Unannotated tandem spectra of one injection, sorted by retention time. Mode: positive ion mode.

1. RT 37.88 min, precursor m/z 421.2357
421.2334 [100]
419.3155 [41]
419.2792 [93]
388.8715 [32]
378.8607 [34]
376.9005 [30]
372.3349 [50]
357.1476 [40]
353.3330 [34]
342.8355 [32]
321.2412 [78]
321.1381 [50]
308.8984 [36]
275.1430 [51]
274.8066 [30]
222.9033 [34]
216.0088 [33]
212.0197 [29]
203.0434 [43]
201.1602 [43]
181.0997 [32]
173.0673 [37]

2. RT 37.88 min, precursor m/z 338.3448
336.2679 [76]
336.2168 [51]
336.1256 [69]
323.2409 [31]
322.3076 [94]
321.3627 [76]
321.3128 [55]
303.2939 [98]
257.0895 [73]
251.2425 [75]
240.2678 [63]
240.2308 [80]
198.2175 [82]
169.0302 [80]
164.1069 [88]
154.0018 [57]
149.1316 [100]
137.8432 [57]
135.1200 [82]
112.1218 [94]
112.0587 [80]
109.1034 [100]

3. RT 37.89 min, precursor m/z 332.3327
330.2804 [70]
313.2003 [52]
311.1129 [64]
305.8799 [52]
286.1413 [56]
276.7719 [62]
261.1331 [80]
251.1763 [84]
240.2593 [100]
238.2435 [24]
226.9481 [60]
137.0085 [64]
119.0883 [88]
93.0682 [92]

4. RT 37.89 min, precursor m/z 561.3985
561.4016 [100]
559.5201 [54]
559.4628 [23]
559.4133 [34]
559.3770 [51]
558.4001 [21]
526.3499 [23]
497.4135 [23]
495.3707 [24]
465.2464 [22]
429.2799 [24]
425.2639 [70]
348.9054 [21]
344.8213 [24]
312.8789 [23]
302.2003 [29]
276.1039 [22]
272.3262 [24]
222.9003 [21]
215.1390 [22]
195.0937 [24]
155.9678 [23]

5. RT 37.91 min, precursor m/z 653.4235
653.4225 [100]
651.4553 [17]
650.4514 [25]
650.1232 [19]
644.9556 [12]
577.8457 [12]
559.8255 [12]
553.3215 [13]
532.2158 [12]
498.8250 [12]
490.3105 [17]
436.2308 [13]
422.8098 [12]
313.1368 [12]
301.2018 [17]
267.1714 [18]
265.1660 [15]
240.2462 [12]
228.8156 [15]
219.1597 [12]
147.1007 [14]
117.0912 [14]

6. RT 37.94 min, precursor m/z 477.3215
477.3184 [100]
475.3978 [28]
475.3314 [7]
475.2553 [9]
474.8073 [8]
474.3539 [6]
459.2581 [6]
407.2827 [7]
392.3067 [6]
371.1534 [10]
343.2293 [7]
244.1337 [6]
239.1189 [7]
225.0701 [8]
189.0706 [8]
177.9814 [6]
171.0126 [11]
155.0178 [6]
152.9993 [17]
139.9904 [8]
137.0631 [7]
122.0145 [7]

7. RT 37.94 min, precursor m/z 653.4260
653.4250 [100]
651.5088 [11]
650.4425 [23]
649.9098 [11]
649.4598 [10]
634.4065 [10]
621.3739 [10]
620.8981 [12]
596.5789 [9]
585.8718 [8]
516.2138 [9]
431.9706 [13]
379.1159 [9]
368.9037 [12]
259.1631 [10]
252.9633 [9]
232.0884 [9]
227.0348 [11]
199.0050 [8]
158.9652 [8]
135.1129 [10]
130.8674 [11]

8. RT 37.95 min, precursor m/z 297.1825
297.1809 [100]
295.2595 [8]
295.2219 [20]
281.1299 [16]
257.2487 [16]
253.1785 [28]
251.1508 [22]
250.2250 [25]
240.0364 [22]
239.2390 [17]
239.1160 [16]
228.9478 [15]
226.9509 [18]
185.0365 [21]
184.8959 [13]
167.1117 [26]
161.0206 [21]
158.9682 [21]
158.1262 [19]

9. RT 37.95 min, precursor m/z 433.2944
433.2958 [100]
431.1938 [15]
431.1649 [17]
430.3228 [17]
419.2723 [15]
414.4105 [17]
373.2985 [15]
346.0281 [19]
345.2368 [16]
311.2916 [15]
310.2257 [16]
301.8820 [17]
293.1341 [17]
283.1043 [15]
282.8734 [19]
246.9198 [22]
226.9523 [39]
218.1577 [19]
202.1288 [17]
197.9906 [21]
197.0011 [18]
178.9965 [19]

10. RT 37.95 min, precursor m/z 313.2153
313.2149 [100]
311.2550 [61]
311.2153 [25]
311.1890 [24]
311.0986 [23]
311.0600 [18]
302.2795 [27]
297.1353 [15]
295.2014 [14]
293.2431 [35]
293.0745 [24]
283.1244 [22]
266.0345 [37]
242.9232 [26]
236.1419 [23]
215.0450 [26]
188.0982 [29]
163.1578 [29]
127.9532 [4]
115.0384 [30]

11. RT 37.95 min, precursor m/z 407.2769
407.2783 [100]
405.3305 [20]
405.3024 [12]
405.2296 [15]
405.1779 [14]
405.1183 [13]
391.1729 [15]
371.2454 [18]
367.2515 [12]
366.0746 [14]
349.3473 [11]
339.1038 [12]
339.0049 [13]
337.1179 [21]
309.2141 [14]
265.2772 [23]
264.2662 [17]
257.9574 [15]
195.0990 [14]
184.0703 [16]
178.1407 [26]
135.0043 [13]

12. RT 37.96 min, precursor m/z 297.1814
297.1796 [100]
295.2801 [19]
295.2049 [12]
295.1092 [12]
294.9316 [19]
294.2386 [11]
293.8668 [10]
283.1177 [16]
282.1881 [11]
255.1890 [15]
253.1659 [4]
243.2085 [14]
226.9480 [12]
213.9411 [12]
200.9006 [13]
162.0925 [15]
158.9627 [28]
158.1938 [19]
155.9802 [14]

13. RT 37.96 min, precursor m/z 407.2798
407.2767 [100]
405.2946 [21]
405.2420 [12]
404.9943 [15]
404.2901 [15]
389.2636 [16]
382.6600 [14]
365.2989 [12]
347.2498 [17]
341.2021 [15]
326.1688 [18]
311.2285 [18]
299.1651 [22]
291.1252 [19]
285.2200 [12]
278.9067 [11]
264.2774 [25]
210.1442 [12]
184.0740 [36]
176.1052 [17]
132.9897 [20]
125.0118 [11]

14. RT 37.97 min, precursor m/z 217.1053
217.1071 [100]
215.1530 [32]
202.1090 [14]
177.1652 [20]
176.1368 [13]
161.1090 [21]
148.0768 [24]

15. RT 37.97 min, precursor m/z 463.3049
463.3061 [100]
461.3612 [16]
461.3193 [12]
461.2585 [15]
460.4482 [10]
460.3416 [11]
460.2818 [13]
423.1737 [14]
402.1454 [18]
383.1426 [16]
373.1103 [10]
371.1037 [12]
355.2233 [14]
329.8827 [13]
294.3205 [12]
293.1036 [10]
288.0316 [19]
249.1188 [12]
241.9137 [15]
154.1523 [22]
133.0815 [14]
107.0851 [15]

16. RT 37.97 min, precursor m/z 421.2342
421.2308 [100]
419.4046 [29]
419.2765 [94]
412.7926 [39]
355.1858 [38]
341.1948 [34]
340.3650 [35]
330.8842 [30]
322.2402 [33]
308.9135 [41]
284.8439 [43]
284.8002 [27]
268.7242 [33]
242.9171 [41]
222.9061 [38]
215.9882 [38]
204.1387 [35]
189.1062 [48]
143.0640 [41]
142.0571 [34]
129.0694 [28]
117.0567 [43]

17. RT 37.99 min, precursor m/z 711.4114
711.4080 [100]
709.6097 [11]
709.4563 [9]
709.3967 [7]
708.9570 [11]
675.4431 [7]
612.4283 [6]
609.8665 [7]
561.7800 [6]
507.5745 [7]
490.3195 [7]
435.2305 [7]
417.7458 [7]
397.2588 [7]
371.1613 [10]
333.1713 [9]
329.2367 [7]
327.0677 [7]
258.1654 [8]
233.1959 [6]
165.1047 [7]
133.0954 [7]

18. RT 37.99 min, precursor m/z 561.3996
561.3954 [100]
559.5571 [20]
559.5173 [18]
559.4630 [12]
559.3812 [24]
558.3903 [12]
547.3354 [11]
441.9450 [11]
426.2653 [11]
425.3014 [11]
425.2615 [27]
357.1530 [13]
311.9169 [14]
308.8998 [14]
290.1150 [15]
240.9173 [11]
227.1549 [11]
187.1259 [10]
185.1477 [12]
158.9629 [15]
149.0928 [13]
133.1000 [11]

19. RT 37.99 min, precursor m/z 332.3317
332.3289 [100]
330.2552 [35]
330.2227 [23]
330.1555 [43]
324.9561 [45]
313.2144 [33]
292.1886 [34]
289.2112 [26]
282.9272 [24]
272.2114 [31]
245.1045 [7]
245.0298 [23]
241.2709 [28]
240.2586 [33]
235.1591 [11]
235.1316 [38]
187.1068 [13]

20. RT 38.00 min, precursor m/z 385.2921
383.4038 [55]
383.2766 [50]
383.2481 [79]
383.2169 [50]
383.1664 [55]
383.0690 [55]
382.4153 [50]
369.2710 [27]
369.1716 [50]
344.0667 [68]
321.1881 [55]
315.1878 [96]
246.0115 [100]
225.0733 [70]
213.1478 [55]
140.1388 [70]

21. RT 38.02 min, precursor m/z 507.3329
507.3276 [100]
504.8060 [18]
504.3661 [20]
495.3437 [19]
492.2940 [17]
478.3389 [18]
463.3934 [19]
455.8673 [18]
449.2330 [19]
439.1523 [21]
390.8544 [24]
371.1643 [55]
360.8571 [20]
311.0285 [22]
307.2691 [27]
243.1185 [19]
242.1395 [24]
240.1505 [17]
239.1098 [25]
161.0786 [18]
155.0649 [21]
121.0628 [24]

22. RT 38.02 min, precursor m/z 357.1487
357.1459 [100]
355.3694 [29]
355.2767 [31]
355.2354 [28]
355.2071 [37]
335.3127 [38]
333.2940 [34]
332.2893 [30]
331.3039 [30]
319.2978 [34]
313.2508 [34]
308.8994 [33]
307.1331 [26]
298.2197 [40]
285.2669 [38]
258.2258 [46]
240.9174 [35]
225.0015 [30]
197.2301 [38]
193.0956 [30]
157.0651 [36]
88.0210 [42]

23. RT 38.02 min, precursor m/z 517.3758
515.4684 [25]
515.3622 [43]
479.2746 [21]
450.2368 [19]
400.8541 [29]
390.3610 [26]
390.3380 [21]
389.3455 [100]
382.8467 [31]
344.2286 [20]
343.2330 [20]
319.9058 [24]
311.1828 [22]
298.3537 [32]
287.1815 [25]
258.1875 [22]
249.1815 [29]
239.9532 [23]
234.2934 [31]
172.0717 [21]
142.0594 [27]
137.0606 [28]

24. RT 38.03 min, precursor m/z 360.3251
360.3217 [84]
358.3690 [26]
358.2760 [26]
357.0436 [14]
348.4074 [19]
348.1216 [21]
344.3430 [28]
335.1706 [8]
321.8582 [31]
314.2533 [21]
302.8296 [9]
271.2045 [22]
229.1615 [16]
226.9498 [23]
199.1481 [15]
195.1240 [20]
159.1182 [34]
158.9631 [100]

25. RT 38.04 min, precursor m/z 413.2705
413.2681 [75]
411.3672 [35]
411.3146 [33]
411.2542 [24]
410.2707 [22]
398.2896 [28]
398.1428 [25]
395.3024 [34]
376.3096 [33]
371.1599 [36]
361.3068 [28]
348.2218 [27]
345.0114 [34]
344.2167 [57]
343.3030 [32]
343.2211 [100]
323.8702 [33]
297.2416 [26]
255.9488 [27]
232.1065 [21]
229.2127 [30]
111.0837 [37]

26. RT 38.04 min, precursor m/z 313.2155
313.2178 [90]
311.2574 [69]
311.2198 [100]
311.1815 [18]
293.0694 [17]
285.1325 [12]
273.9135 [15]
250.2595 [25]
200.1936 [21]
172.0090 [25]
158.9702 [28]
151.1567 [25]

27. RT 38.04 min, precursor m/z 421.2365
421.2346 [100]
419.3404 [15]
419.2754 [44]
419.2412 [25]
413.9894 [24]
403.2828 [24]
383.0919 [15]
337.0412 [23]
322.2651 [19]
322.2401 [20]
321.2394 [61]
321.1378 [22]
309.9070 [16]
308.9099 [43]
252.0436 [16]
241.9167 [16]
240.9292 [22]
222.9060 [20]
221.0569 [20]
199.1369 [17]
142.0879 [25]
129.9883 [22]

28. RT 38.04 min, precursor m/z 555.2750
555.2723 [100]
553.5644 [37]
553.3963 [35]
552.8860 [35]
552.3599 [74]
552.2362 [30]
551.3381 [32]
518.8426 [46]
471.3480 [36]
426.8269 [31]
406.4083 [30]
364.8313 [28]
335.0104 [28]
313.2563 [30]
297.2793 [31]
262.9132 [28]
240.9285 [35]
192.1129 [39]
166.0719 [30]
166.0528 [84]
164.8363 [38]
127.0930 [35]

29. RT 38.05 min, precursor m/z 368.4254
368.4233 [100]
366.3182 [20]
366.2916 [21]
366.1355 [13]
357.0623 [31]
350.1470 [21]
348.2032 [22]
328.2914 [22]
321.1057 [24]
315.1919 [18]
298.1819 [26]
287.1613 [24]
256.2575 [6]
256.1111 [23]
219.0742 [38]
156.1516 [3]
131.0131 [20]
124.0485 [17]

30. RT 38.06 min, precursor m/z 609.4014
609.3978 [100]
607.4178 [11]
606.4656 [10]
606.4186 [21]
588.3734 [12]
555.3726 [10]
430.9174 [10]
416.7543 [11]
379.2053 [11]
369.4046 [13]
339.1552 [11]
322.8547 [10]
317.9347 [10]
309.2143 [11]
298.3264 [13]
287.1851 [11]
260.1536 [13]
247.8241 [11]
181.0461 [11]
158.9628 [13]
141.1696 [11]
133.0334 [10]

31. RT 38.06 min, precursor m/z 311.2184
311.2200 [100]
309.2323 [53]
309.1997 [25]
309.1358 [42]
282.1448 [21]
197.0096 [28]
173.0825 [14]
169.1414 [20]
156.1740 [29]
116.9471 [12]
55.0317 [17]

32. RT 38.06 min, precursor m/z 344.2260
344.2254 [100]
342.2761 [55]
342.0845 [46]
341.2683 [49]
337.1729 [61]
325.1819 [49]
299.3682 [50]
297.1904 [79]
286.0403 [29]
265.1790 [69]
239.2514 [16]
223.1646 [46]
218.0951 [61]
216.0058 [56]
169.1078 [32]
140.1764 [42]

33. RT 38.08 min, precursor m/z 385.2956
385.2925 [100]
383.3096 [30]
382.2712 [15]
373.0067 [31]
372.9491 [41]
367.2670 [14]
366.2081 [11]
333.2764 [30]
330.2044 [25]
326.1078 [30]
320.2191 [31]
317.0593 [8]
254.0497 [22]
249.9200 [33]
209.0702 [23]
207.8641 [17]
185.0745 [33]
178.9807 [34]
174.0682 [29]
121.1023 [36]
107.0316 [26]

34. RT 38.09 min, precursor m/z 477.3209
477.3205 [100]
475.4086 [11]
475.3285 [10]
474.7960 [13]
474.3064 [10]
457.3835 [10]
434.3467 [12]
378.8334 [9]
371.1682 [12]
344.2249 [26]
343.2190 [62]
314.2146 [9]
289.1432 [9]
239.1068 [10]
215.0976 [13]
214.1623 [8]
203.1226 [8]
171.0678 [9]
171.0128 [8]
141.9884 [9]
137.0105 [8]
121.0112 [10]

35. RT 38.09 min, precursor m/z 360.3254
360.3207 [100]
358.3754 [20]
358.2850 [14]
358.2172 [13]
346.0985 [14]
318.0729 [16]
313.2670 [21]
226.9497 [29]
215.9619 [18]
208.1709 [23]
176.0524 [18]
158.9664 [22]

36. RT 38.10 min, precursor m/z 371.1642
371.1653 [100]
369.4159 [6]
369.3563 [22]
369.2950 [13]
369.2668 [10]
369.2363 [10]
368.4267 [16]
368.2204 [8]
366.1471 [7]
344.2029 [11]
331.2967 [6]
311.1548 [10]
305.2469 [9]
301.1430 [10]
267.7405 [6]
266.2520 [12]
236.7812 [8]
234.9911 [7]
233.2322 [9]
213.1564 [8]
189.1117 [8]
159.0204 [10]

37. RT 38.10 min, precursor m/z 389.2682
387.2453 [74]
387.2140 [63]
380.9539 [61]
357.1941 [57]
348.1217 [50]
334.1665 [70]
321.1842 [54]
320.8564 [67]
301.8786 [80]
290.2028 [63]
283.1445 [74]
184.0747 [78]
164.1145 [100]
143.9289 [78]
120.9688 [44]
109.0971 [70]

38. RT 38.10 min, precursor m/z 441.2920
441.2874 [56]
439.3810 [27]
439.2886 [35]
439.2466 [64]
401.2525 [28]
394.3343 [41]
392.1414 [23]
373.1679 [21]
372.1634 [100]
371.1624 [82]
359.2004 [42]
308.6828 [30]
300.8704 [28]
244.9019 [29]
240.9186 [24]
236.9924 [18]
222.0369 [47]
202.1232 [30]
195.1380 [38]
172.1135 [41]
137.0573 [29]
129.9952 [41]

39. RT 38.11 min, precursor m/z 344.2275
344.2281 [100]
342.2794 [43]
342.2054 [40]
342.1804 [49]
342.0991 [40]
341.2551 [19]
330.1140 [36]
307.2692 [25]
275.1395 [7]
184.1664 [14]
121.1023 [48]
117.1105 [50]
86.0136 [51]

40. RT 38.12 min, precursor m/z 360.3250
360.3264 [100]
358.3639 [32]
358.1517 [15]
357.1638 [21]
356.7693 [14]
335.1305 [14]
317.1617 [19]
314.0559 [15]
291.1216 [23]
288.1260 [14]
284.1158 [15]
242.1426 [14]
237.1393 [18]
226.9494 [30]
196.2453 [18]
174.0812 [13]
171.1181 [17]
167.8839 [18]
158.9617 [18]
155.0871 [15]
147.9872 [17]
104.9674 [23]

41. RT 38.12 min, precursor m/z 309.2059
309.2022 [100]
307.6945 [3]
307.2575 [16]
307.1967 [9]
307.1017 [16]
256.9075 [13]
239.0882 [10]
221.1515 [4]
211.1255 [10]
209.1132 [6]
194.2138 [13]
185.1123 [13]
175.1035 [8]
171.0088 [10]
167.1785 [12]
121.0169 [11]

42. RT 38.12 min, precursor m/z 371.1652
371.1626 [100]
369.4186 [43]
369.3759 [15]
369.2968 [13]
369.2571 [15]
369.1979 [20]
369.1463 [20]
368.4253 [27]
368.3729 [17]
368.3385 [16]
368.2126 [19]
367.8844 [9]
342.2020 [15]
335.3017 [12]
324.3214 [12]
322.3258 [23]
309.2001 [20]
283.2749 [20]
247.2418 [21]
147.1199 [19]
128.9225 [17]
105.0673 [16]

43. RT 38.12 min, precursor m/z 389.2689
389.2667 [100]
387.2777 [10]
387.2365 [12]
387.1786 [11]
387.1221 [9]
361.1518 [16]
343.2072 [11]
334.9194 [11]
325.1708 [8]
319.1875 [15]
270.9589 [9]
252.8747 [8]
241.9198 [9]
240.2337 [7]
238.0836 [12]
198.0045 [15]
189.0760 [7]
184.0692 [12]
137.0595 [11]
122.0936 [15]
119.0144 [15]
103.9774 [6]

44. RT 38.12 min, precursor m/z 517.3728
517.3686 [100]
515.8523 [19]
515.4594 [26]
515.3619 [27]
514.3401 [17]
514.2994 [15]
496.8099 [16]
474.1113 [16]
450.8067 [15]
450.2254 [22]
427.8877 [21]
389.3473 [20]
387.1160 [14]
382.8817 [24]
381.1595 [16]
355.1557 [14]
343.2065 [19]
306.2345 [19]
277.6989 [18]
265.2144 [19]
185.0527 [16]
165.0866 [16]

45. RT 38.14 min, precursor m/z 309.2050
309.2021 [100]
307.2758 [6]
307.2016 [7]
285.0215 [7]
267.1873 [11]
264.1303 [9]
253.1403 [9]
248.8110 [9]
238.3014 [8]
235.1952 [10]
231.2164 [7]
223.1198 [9]
221.1508 [7]
221.0745 [15]
210.0806 [8]
204.9862 [7]
202.1258 [13]
180.9656 [6]
168.9705 [11]
155.0128 [7]
137.0245 [12]
111.1151 [11]

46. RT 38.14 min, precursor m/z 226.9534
225.1445 [48]
213.1329 [53]
212.2656 [47]
210.1110 [90]
200.1512 [50]
199.1339 [73]
198.1080 [20]
197.1098 [75]
185.1040 [37]
170.0866 [63]
158.9651 [68]
158.0911 [65]
147.9993 [100]
118.9645 [75]
114.0676 [8]
90.9750 [88]

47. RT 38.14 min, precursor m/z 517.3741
517.3693 [100]
514.1007 [9]
507.6093 [12]
473.2539 [10]
430.1038 [13]
421.2321 [11]
404.8218 [11]
401.1884 [15]
382.8425 [13]
368.2276 [12]
359.2340 [10]
343.2219 [15]
342.8423 [13]
340.1702 [11]
322.8686 [10]
297.2414 [11]
288.2744 [13]
260.0570 [9]
252.7544 [11]
243.1183 [9]
226.9477 [11]
137.0595 [15]

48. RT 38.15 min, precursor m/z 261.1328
261.1315 [100]
259.1117 [18]
245.1508 [4]
135.0504 [20]
104.9510 [16]

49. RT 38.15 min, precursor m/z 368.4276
368.4244 [100]
366.1733 [23]
359.8148 [39]
350.2808 [30]
333.2977 [21]
324.3283 [18]
322.3220 [18]
313.2068 [27]
309.1929 [46]
300.8942 [14]
294.1667 [31]
293.2054 [23]
293.1339 [28]
284.3101 [32]
273.1436 [18]
269.1872 [29]
265.2531 [21]
262.8163 [23]
164.9664 [34]
115.0532 [25]
111.0376 [30]
102.0675 [42]

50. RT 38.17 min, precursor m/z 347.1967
347.1990 [100]
344.9561 [7]
341.9189 [13]
341.3184 [3]
307.2657 [7]
291.9742 [4]
289.1365 [8]
265.2307 [12]
260.1279 [9]
243.0442 [7]
188.1092 [5]
186.1231 [8]
163.1476 [9]
153.0652 [6]

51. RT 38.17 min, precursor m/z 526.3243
526.3230 [100]
524.3893 [30]
524.3587 [47]
524.2480 [25]
523.7335 [21]
523.6002 [46]
523.4274 [37]
523.2967 [22]
523.1647 [28]
509.3006 [24]
468.2787 [22]
399.1357 [23]
359.2419 [23]
347.1983 [20]
340.2072 [26]
320.8564 [23]
315.7502 [27]
271.2603 [21]
268.9199 [20]
204.1387 [24]
146.1181 [29]
47.9097 [31]

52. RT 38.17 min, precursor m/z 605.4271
605.4277 [100]
603.4553 [36]
603.4041 [58]
603.3558 [27]
602.4600 [27]
602.3497 [29]
601.5299 [31]
579.3046 [33]
560.4178 [27]
549.8506 [25]
474.1505 [30]
438.2936 [37]
375.2070 [28]
341.1874 [25]
313.2177 [25]
267.0055 [28]
263.1584 [27]
240.9248 [30]
222.1228 [29]
196.9760 [32]
170.0972 [30]
129.9901 [32]

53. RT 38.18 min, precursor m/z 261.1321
261.1322 [100]
259.1444 [28]
245.1199 [10]
234.1199 [24]
230.8780 [20]
200.1993 [25]
167.0526 [21]
157.0501 [24]
153.0529 [19]
150.0438 [22]

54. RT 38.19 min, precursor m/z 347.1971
347.1971 [100]
345.3185 [4]
345.2439 [5]
345.1891 [5]
345.1595 [4]
315.1922 [6]
309.1969 [3]
307.1718 [4]
304.1015 [4]
300.8844 [4]
288.1703 [4]
285.8755 [2]
282.2218 [5]
279.1044 [4]
259.1346 [5]
256.8217 [6]
242.0098 [4]
230.1564 [5]
215.0774 [5]
205.1945 [2]
201.0277 [5]
189.1583 [4]

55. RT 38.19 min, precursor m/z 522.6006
522.6014 [100]
520.8203 [27]
520.4164 [22]
520.3393 [43]
519.3633 [25]
519.3235 [24]
445.7371 [20]
437.2202 [18]
397.9171 [24]
390.3555 [27]
375.2959 [17]
347.1981 [38]
299.3511 [19]
298.3437 [20]
283.2619 [17]
281.1869 [22]
270.3375 [19]
268.3008 [20]
261.1749 [17]
232.1159 [21]
230.1021 [19]
218.0864 [19]

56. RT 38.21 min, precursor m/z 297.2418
297.2413 [100]
295.2835 [8]
295.2220 [11]
295.1468 [8]
295.1195 [7]
283.1479 [12]
281.1167 [9]
275.2649 [13]
272.1685 [9]
266.0703 [9]
255.1763 [12]
253.2704 [13]
251.1478 [9]
245.2196 [16]
239.2329 [7]
232.1733 [6]
226.9839 [7]
209.0385 [11]
200.1121 [8]
177.0964 [12]
151.1201 [14]
151.0663 [10]

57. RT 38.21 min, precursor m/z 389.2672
389.2652 [100]
387.3706 [2]
387.2867 [11]
387.2400 [18]
387.2165 [10]
387.1386 [22]
386.2792 [9]
383.8438 [2]
369.2860 [2]
350.3147 [12]
347.2725 [11]
249.1125 [7]
237.9886 [7]
236.1329 [8]
208.1394 [9]
197.0905 [12]
148.9859 [9]
55.9875 [14]

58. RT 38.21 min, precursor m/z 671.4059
669.4125 [41]
668.8063 [19]
668.6290 [33]
667.3925 [20]
569.5231 [20]
489.5580 [22]
446.7956 [22]
372.1632 [27]
371.1666 [33]
363.1960 [20]
347.1954 [100]
339.3310 [20]
323.1835 [21]
313.2600 [18]
264.0110 [25]
261.1844 [19]
239.2360 [26]
205.1402 [20]
184.0639 [21]
152.0605 [19]
139.1117 [20]
129.9884 [19]

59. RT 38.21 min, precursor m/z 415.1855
415.1871 [13]
413.3303 [14]
413.2678 [37]
400.3128 [12]
384.2452 [13]
375.2572 [18]
372.1523 [16]
363.9279 [15]
351.2497 [12]
348.1994 [66]
347.1967 [100]
344.2288 [11]
323.0727 [13]
265.2081 [12]
263.1198 [12]
258.0757 [14]
249.0623 [20]
243.0132 [16]
229.1375 [14]
220.0734 [15]
188.1065 [11]
103.0405 [17]

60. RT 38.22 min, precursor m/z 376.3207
374.3792 [67]
374.3100 [58]
374.2599 [38]
373.2794 [73]
371.2072 [24]
361.3221 [93]
350.3110 [91]
343.2184 [91]
339.2358 [98]
309.1964 [100]
306.1755 [91]
278.1500 [62]
277.0696 [27]
260.2370 [69]
156.1740 [76]
151.1079 [82]

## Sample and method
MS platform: maXis
Study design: Mass spectrometry of mouse samples from a maternal immune stimulation model of autism. Samples cover feces, intestine, cecum, brain and serum, plus plant feed and control runs.
Run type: medium control
Material: plant feed
Dose: 2 mg per 100 uL
Project: Autism MIA mouse model 20140808
MassIVE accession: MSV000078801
